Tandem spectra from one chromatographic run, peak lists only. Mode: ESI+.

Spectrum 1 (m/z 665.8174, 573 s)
S, above 30% of base peak: m/z 165.0865 179.0739 273.1921 349.2511 383.2436 439.2088 441.0468 468.7956 496.8341 503.3314 581.9553 583.3738 599.0619 625.8970 627.0131 645.0492 663.4546 663.5173

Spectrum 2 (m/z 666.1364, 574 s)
S, above 30% of base peak: m/z 169.0673 215.1489 235.1598 247.8291 251.1229 261.1599 272.1806 395.1955 505.3464 525.3626 525.8448 549.3048 580.2310 598.7802 663.4392 663.5441 663.6941 664.4254

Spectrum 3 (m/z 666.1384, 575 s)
S, above 30% of base peak: m/z 95.9507 117.0908 149.0806 209.0816 264.1999 282.2966 297.1066 302.2218 331.7623 409.2691 505.3330 510.3142 587.0388 593.2986 640.9030 647.8345 662.4891 664.4589

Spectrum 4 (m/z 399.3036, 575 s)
S, above 30% of base peak: m/z 399.3087
M, 10-30%: m/z 112.1223
W, below 10%: m/z 83.0793 115.9643 125.0169 133.0863 176.0786 189.0602 197.0863 207.0873 218.8931 229.0648 234.0790 285.9745 296.9447 299.9743 351.9696 397.3378

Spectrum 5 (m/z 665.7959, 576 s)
S, above 30% of base peak: m/z 193.0855 302.2034 361.1058 438.2831 467.8212 495.2792 525.3382 604.3447 631.4414 654.1785 660.8029 663.4632
M, 10-30%: m/z 177.1616 215.1462 247.8239 332.7328 397.2859 473.3178

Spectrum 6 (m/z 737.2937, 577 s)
S, above 30% of base peak: m/z 569.3802 570.3881
M, 10-30%: m/z 365.1620 569.3231
W, below 10%: m/z 221.1338 241.0260 265.1029 294.2102 457.2472 572.4115 573.0159 621.2941 621.3806 623.4156 672.8920 684.7483 735.3712 735.5667

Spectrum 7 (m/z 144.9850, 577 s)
S, above 30% of base peak: m/z 121.9652 131.9603 144.9811
W, below 10%: m/z 80.9399 90.9354 103.9537 116.9747 117.9584 121.9346 123.9611 132.9518 132.9675 133.9595

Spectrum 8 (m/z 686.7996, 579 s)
S, above 30% of base peak: m/z 686.8038
M, 10-30%: m/z 336.8660 683.3245 683.4903 684.6013
W, below 10%: m/z 108.0880 195.1473 207.0870 215.1410 233.1729 242.1892 309.2692 447.3072 474.3130 521.2703 599.3777 602.4290 634.0796

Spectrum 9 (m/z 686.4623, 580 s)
S, above 30% of base peak: m/z 686.4644
M, 10-30%: m/z 115.0736 133.0981 185.1128 186.1192 190.9005 209.0825 239.2073 254.1637 274.2021 479.3177 603.2255 645.5646 645.9965 670.9506 683.3881 683.4719 683.9610

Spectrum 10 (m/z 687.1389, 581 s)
S, above 30% of base peak: m/z 687.1371
M, 10-30%: m/z 353.1945 545.3668 603.4064 641.9360 684.5031 685.4608
W, below 10%: m/z 101.0913 117.0876 175.1328 214.1373 215.1420 252.8273 295.1618 355.1187 363.2340 455.7447 563.8731

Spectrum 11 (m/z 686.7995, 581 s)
S, above 30% of base peak: m/z 686.8001
M, 10-30%: m/z 89.0493 117.0887 120.9931 155.0475 197.1063 237.1098 352.1907 496.8225 683.9807
W, below 10%: m/z 170.0890 210.9935 298.8376 351.2603 360.1928 409.2662 641.4529 681.2516

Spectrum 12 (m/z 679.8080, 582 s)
S, above 30% of base peak: m/z 676.7888 677.1176 677.4567 677.7839
M, 10-30%: m/z 156.0969 185.1143 186.1010 267.1728 329.1902 343.2932 371.2383 429.2764 445.2726 447.2810 465.3044 675.9806
W, below 10%: m/z 214.1336 277.1011

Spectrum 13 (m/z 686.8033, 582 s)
S, above 30% of base peak: m/z 686.7990
W, below 10%: m/z 82.9458 99.0816 186.1206 189.0009 215.1205 244.1669 251.1829 267.8510 302.2081 309.1628 312.9470 325.2181 330.1960 438.7698 467.8138 661.4796 683.4728

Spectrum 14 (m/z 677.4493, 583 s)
S, above 30% of base peak: m/z 81.0287 117.0889 157.1247 183.2119 215.1438 255.1582 286.8540 302.2038 305.1968 306.2020 322.2003 342.7219 377.3352 640.4174 670.4534 674.3712 674.6351 675.4824

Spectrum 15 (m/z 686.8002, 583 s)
S, above 30% of base peak: m/z 686.7999
W, below 10%: m/z 117.0927 159.1225 183.0649 186.1165 228.1432 233.1749 235.1628 271.2067 324.8924 329.1906 331.7308 345.2346 487.3310 641.4330 679.1506 683.3435 684.5980

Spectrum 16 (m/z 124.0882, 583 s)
S, above 30% of base peak: m/z 124.0859
W, below 10%: m/z 82.0646 83.0582

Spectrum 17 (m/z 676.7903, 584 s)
S, above 30% of base peak: m/z 117.0907 247.1538 676.7878
M, 10-30%: m/z 99.0815 108.0853 115.0736 227.8101 233.1715 243.1608 244.1701 247.8331 266.8318 285.8513 331.2300 387.2394 432.7804 467.8116 524.3423

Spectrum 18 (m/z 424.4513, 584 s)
S, above 30% of base peak: m/z 424.4509
M, 10-30%: m/z 384.7971 422.1667
W, below 10%: m/z 88.0751 187.9666 195.0969 200.2068 224.9126 240.1534 257.2509 283.1238 293.1177 309.1917 339.1905 353.7016 387.1568 402.9717 422.4099

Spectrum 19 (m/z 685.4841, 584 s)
S, above 30% of base peak: m/z 117.0896 159.1395 205.0841 243.1603 244.1158 247.8262 249.1041 273.1810 410.2581 487.3218 537.9960 548.3460 553.3677 572.8771 641.4278 661.1392 682.5155 683.4044

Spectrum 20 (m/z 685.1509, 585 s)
S, above 30% of base peak: m/z 175.1336 181.0134 267.1761 302.7905 400.0560 466.3019 468.3126 475.3391 494.3339 511.2824 583.4033 620.1785 621.4058 681.7753 681.9675 682.4827 683.4944 685.1575

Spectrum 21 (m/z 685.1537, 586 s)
S, above 30% of base peak: m/z 117.0891 124.0816 157.1009 157.1238 186.1037 190.9678 293.1323 302.2031 305.8687 306.1963 313.2031 318.9600 505.3238 583.8994 662.4418 682.4276 682.9895 683.1070

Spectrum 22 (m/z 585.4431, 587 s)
S, above 30% of base peak: m/z 585.4485
M, 10-30%: m/z 558.0121
W, below 10%: m/z 137.0452 217.1040 227.9253 237.0021 259.9644 267.9390 281.2475 305.0846 345.1798 353.1713 356.0169 423.3951 437.2334 459.2807 500.7572 583.2946

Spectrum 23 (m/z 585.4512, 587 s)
S, above 30% of base peak: m/z 585.4523
W, below 10%: m/z 80.9454 123.0415 168.0024 173.0786 218.1636 224.9159 232.1123 254.9210 307.0809 310.1770 325.1503 370.1862 392.8993 411.9700 439.2564 564.4713 564.5623

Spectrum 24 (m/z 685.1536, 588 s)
S, above 30% of base peak: m/z 117.0870 215.1454 233.1793 248.1711 251.1625 296.1891 299.0017 307.7012 313.2000 374.2413 447.2964 494.3237 544.0985 612.9100 670.4570 681.4445 681.9546 682.5327

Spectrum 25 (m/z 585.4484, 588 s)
S, above 30% of base peak: m/z 585.4494
W, below 10%: m/z 82.9435 137.0542 173.0823 190.9018 229.0507 247.0925 265.0708 267.0699 340.1858 414.1100 443.1271 497.1771 529.3786 530.3748 544.9952 559.0554 583.3371

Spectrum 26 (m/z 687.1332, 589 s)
S, above 30% of base peak: m/z 687.1374
W, below 10%: m/z 108.0875 153.0645 157.1223 177.1153 186.1254 206.1398 215.1375 271.2808 305.8634 364.2429 445.0403 496.3438 497.3394 532.8622 612.9172 624.3963 685.4427

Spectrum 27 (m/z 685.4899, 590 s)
S, above 30% of base peak: m/z 115.0731 117.0904 158.1298 213.1134 215.1464 233.1848 247.0358 285.1224 286.8616 305.8759 344.8973 363.9135 438.1701 467.7747 671.1380 682.6152 683.3261 683.4094

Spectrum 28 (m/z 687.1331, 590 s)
S, above 30% of base peak: m/z 687.1342
W, below 10%: m/z 81.0293 101.1129 175.1394 221.1593 229.1478 273.1829 305.8747 313.2007 337.2240 339.2244 406.8064 447.2937 516.3528 563.3792 589.1719 685.3201 685.4365

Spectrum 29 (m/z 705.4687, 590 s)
S, above 30% of base peak: m/z 703.5060 705.4722
M, 10-30%: m/z 87.0473 117.0876 193.7758 207.0320 235.0691 247.8361 249.1334 267.1767 325.2173 355.1738 406.9987 467.8283 551.0249 612.9070 696.4693 702.6975

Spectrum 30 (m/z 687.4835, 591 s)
S, above 30% of base peak: m/z 117.0849 244.1709 267.1778 284.9706 330.2238 332.2081 363.9110 373.1292 685.4265 685.5693
M, 10-30%: m/z 99.0779 229.1405 351.1904 355.1621 550.6920 668.2409 679.4346 685.3496

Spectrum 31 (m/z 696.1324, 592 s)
S, above 30% of base peak: m/z 175.1304 185.1125 190.9039 195.1589 525.3316 553.3964 662.4551 693.5004 696.1389
M, 10-30%: m/z 115.0772 133.0842 155.0612 218.1141 243.1576 301.2039 357.9936 387.0092 466.2968

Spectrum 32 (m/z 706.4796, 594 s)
S, above 30% of base peak: m/z 706.4793
M, 10-30%: m/z 307.9496 467.8199 496.8316 704.5129
W, below 10%: m/z 175.1300 181.0897 188.9030 190.8968 273.1758 311.1794 343.2238 454.9566 492.8036 590.7427 702.7991 704.1500 704.3893

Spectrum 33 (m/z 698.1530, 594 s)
S, above 30% of base peak: m/z 696.1306 696.4717
M, 10-30%: m/z 117.0913 175.1432 227.8171 244.1658 316.9685 351.2201 359.2274 379.2329 694.4572 695.4854 696.2247
W, below 10%: m/z 214.1305 224.1776 329.1432 389.2516 694.9888

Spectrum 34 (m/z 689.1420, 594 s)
S, above 30% of base peak: m/z 686.7982 687.1389 687.4721
M, 10-30%: m/z 686.4286
W, below 10%: m/z 175.1335 215.1538 225.0715 236.1478 244.1632 254.2010 256.1809 322.1845 370.2062 496.8357 670.8140 685.3815 686.5430 687.3735

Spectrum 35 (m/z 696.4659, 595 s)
S, above 30% of base peak: m/z 696.4722
M, 10-30%: m/z 81.0215 108.0872 115.0756 117.0897 157.1273 171.1276 190.9007 227.7963 258.8849 285.8617 291.2212 313.1992 427.2530 504.8426 525.3528 693.4611 693.5496

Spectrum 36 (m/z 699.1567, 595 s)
S, above 30% of base peak: m/z 696.1299 696.4650 696.8002
M, 10-30%: m/z 99.0795 228.8154 247.8284 697.1374 697.4684
W, below 10%: m/z 117.0868 195.8030 233.1813 243.1511 305.1999 350.7287 466.2993 583.3956 590.0701 696.2071

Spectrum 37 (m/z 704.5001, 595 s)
S, above 30% of base peak: m/z 168.1276 206.1470 276.1730 293.2141 306.1723 313.1975 315.0976 337.2204 344.2294 402.1031 415.9513 455.0038 481.5431 506.7022 554.8949 660.8074 673.4417 702.7345

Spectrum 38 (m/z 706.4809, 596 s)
S, above 30% of base peak: m/z 706.4844
W, below 10%: m/z 101.0935 121.9508 128.0827 164.1126 182.0976 217.1086 257.0365 312.2027 329.1995 336.7258 351.2296 380.2518 418.9998 574.4100 647.8375 661.4520 704.4597

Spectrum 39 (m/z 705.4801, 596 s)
S, above 30% of base peak: m/z 705.4723
M, 10-30%: m/z 157.1036 157.1254 228.8210 389.2624 525.8594
W, below 10%: m/z 81.0321 81.0686 269.9514 369.9342 380.2470 415.9306 448.2957 455.2891 539.9090 553.3469 682.2279 703.5051

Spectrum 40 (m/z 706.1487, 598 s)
S, above 30% of base peak: m/z 706.1482
W, below 10%: m/z 87.0391 196.1362 215.1492 233.1424 233.1821 267.1744 306.2119 336.7115 423.7206 512.6736 539.2947 545.3687 612.4130 699.1547 700.9205 703.4271 704.4946

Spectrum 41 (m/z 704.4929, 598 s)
S, above 30% of base peak: m/z 175.1291 186.1256 247.8301 267.1747 302.2101 325.2060 373.2135 389.2446 504.3253 582.8776 601.8290 606.9157 623.4119 682.0558 692.2067 700.4729 701.2086 701.5381

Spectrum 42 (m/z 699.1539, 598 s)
S, above 30% of base peak: m/z 696.1354 696.4666 696.7991
M, 10-30%: m/z 227.8105 233.1688 237.1139 244.1658 267.1734 305.8646 379.7382 487.3171 496.8346 695.4675
W, below 10%: m/z 117.0836 247.1573 467.3259 582.3868 697.1351

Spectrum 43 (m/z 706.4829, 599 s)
S, above 30% of base peak: m/z 706.4818
M, 10-30%: m/z 273.1900
W, below 10%: m/z 99.0814 101.0940 203.0599 267.1807 305.8713 306.2081 325.2116 331.2189 336.9776 364.2443 389.2551 409.2867 654.6832 704.4847 704.6850 704.8349

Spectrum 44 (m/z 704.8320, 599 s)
S, above 30% of base peak: m/z 121.0276 137.0275 190.9005 199.0484 203.0614 206.1442 273.1923 296.0603 325.2176 445.2831 467.3140 496.3222 503.3079 609.4244 642.4327 691.4508 702.2520 702.7091

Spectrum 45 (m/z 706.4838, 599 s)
S, above 30% of base peak: m/z 706.4819
W, below 10%: m/z 186.1224 203.0553 267.1610 291.1842 351.2381 357.8882 360.2498 423.2729 514.0208 561.3758 615.5710 670.4631 677.1680 691.4538 703.8179 703.9920 704.4942

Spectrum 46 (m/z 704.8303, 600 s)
S, above 30% of base peak: m/z 117.0886 200.1202 201.0513 203.0345 203.0959 331.2459 387.2827 395.2206 454.9688 467.3185 500.6738 546.3554 641.4333 642.6995 661.5357 667.4655 678.9253 702.7087

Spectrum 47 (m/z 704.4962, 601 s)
S, above 30% of base peak: m/z 117.0892 215.1493 235.1825 244.1599 255.1624 267.1757 302.7061 325.2281 341.1540 380.2343 435.2810 487.3189 533.3028 570.5749 670.1102 688.8285 690.1301 704.5001

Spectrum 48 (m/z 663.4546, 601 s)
S, above 30% of base peak: m/z 439.2003 495.2642 496.2678 551.3259 552.3276 663.4589
M, 10-30%: m/z 327.0790 328.0778 383.1359 440.2024 497.2667 607.3964 608.3873 661.4861 661.7657
W, below 10%: m/z 225.0827 644.3063 660.4673

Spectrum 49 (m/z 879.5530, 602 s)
S, above 30% of base peak: m/z 217.1036
M, 10-30%: m/z 825.8264
W, below 10%: m/z 101.0905 140.9776 146.9072 213.1110 218.1119 289.1090 303.1227 365.1901 438.7951 559.5428 608.7233 812.6843 865.5740 873.5945 876.5577 877.6480

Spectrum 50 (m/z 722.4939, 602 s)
S, above 30% of base peak: m/z 685.4357
M, 10-30%: m/z 439.2001 495.2651 551.3257 607.3905 663.4528 686.4412
W, below 10%: m/z 327.0755 383.1433 440.2102 468.8777 497.2718 552.3361 609.3924 664.4526 687.4417 703.4232 706.1591

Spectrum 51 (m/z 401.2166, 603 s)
S, above 30% of base peak: m/z 352.6805 399.3102
M, 10-30%: m/z 117.9585 344.6600 353.1795 353.6714 354.1792 360.1855 401.2225
W, below 10%: m/z 126.9613 147.1171 206.8829 223.0183 262.0605 329.1426 360.6881 361.1898 368.9988

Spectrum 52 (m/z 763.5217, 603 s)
S, above 30% of base peak: m/z 101.0701
M, 10-30%: m/z 706.1454 706.4821
W, below 10%: m/z 135.0744 315.1688 426.0797 438.7935 484.8316 495.2654 551.3217 610.6733 661.7783 705.7339 706.8144 718.4636 760.8603 761.0205 761.1594

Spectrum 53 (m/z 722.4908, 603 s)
S, above 30% of base peak: m/z 685.4354
M, 10-30%: m/z 551.3262 607.3895 663.4547 664.4584 686.4391
W, below 10%: m/z 327.0768 383.1366 389.2557 439.2001 440.2078 495.2639 496.2653 552.3361 608.3971 665.4594 687.4457 718.7603

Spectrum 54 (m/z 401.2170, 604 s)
S, above 30% of base peak: m/z 352.6792 353.1815 353.6760 377.9978 399.3042
M, 10-30%: m/z 115.9641 117.9590 222.0154 357.9941 361.1895 367.9915 369.0030 389.7129 390.2139
W, below 10%: m/z 97.0634 345.6673 360.1905 399.2162

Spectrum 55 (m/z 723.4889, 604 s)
S, above 30% of base peak: m/z 685.4362 686.4384
M, 10-30%: m/z 663.4531
W, below 10%: m/z 327.0783 383.1391 439.1999 495.2652 496.2673 551.3284 552.3284 553.3267 607.3888 608.3896 664.4597 665.4609 686.5219 687.4362 720.1249

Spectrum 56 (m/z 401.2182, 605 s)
S, above 30% of base peak: m/z 352.6796 353.6795 367.9977 378.0020 399.3062
M, 10-30%: m/z 115.9642 117.9584 353.1815 357.9911 368.9992 369.9918 389.7050
W, below 10%: m/z 119.9591 133.9726 234.9874 347.9933 354.1746 378.9968

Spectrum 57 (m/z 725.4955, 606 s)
S, above 30% of base peak: m/z 685.4382 686.4385
M, 10-30%: m/z 663.4525 687.4416 725.4850
W, below 10%: m/z 197.0738 215.1431 439.2086 495.2754 551.3318 552.3338 553.3051 607.3893 686.2684 687.4928 723.1931 723.5073 723.7488

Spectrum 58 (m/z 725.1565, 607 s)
S, above 30% of base peak: m/z 685.4340 686.4446 725.1588
W, below 10%: m/z 97.0538 358.1518 519.3221 551.3350 555.9413 607.3878 663.4512 664.4592 685.1305 687.4415 706.4632 709.4982 721.4954 722.8107 723.5023

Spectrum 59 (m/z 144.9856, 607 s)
S, above 30% of base peak: m/z 121.9653 131.9612
W, below 10%: m/z 74.9368 75.9295 114.9570 115.9664 123.8634 123.9652 132.9654 133.9586

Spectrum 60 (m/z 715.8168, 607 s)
S, above 30% of base peak: m/z 715.8184
M, 10-30%: m/z 81.0311 123.0781 196.1382 295.1524 305.8727 319.1703 383.2597 387.2350 391.2594 446.8007 554.3251 561.3604 667.4182 673.0004 677.4343 712.9989 713.4864
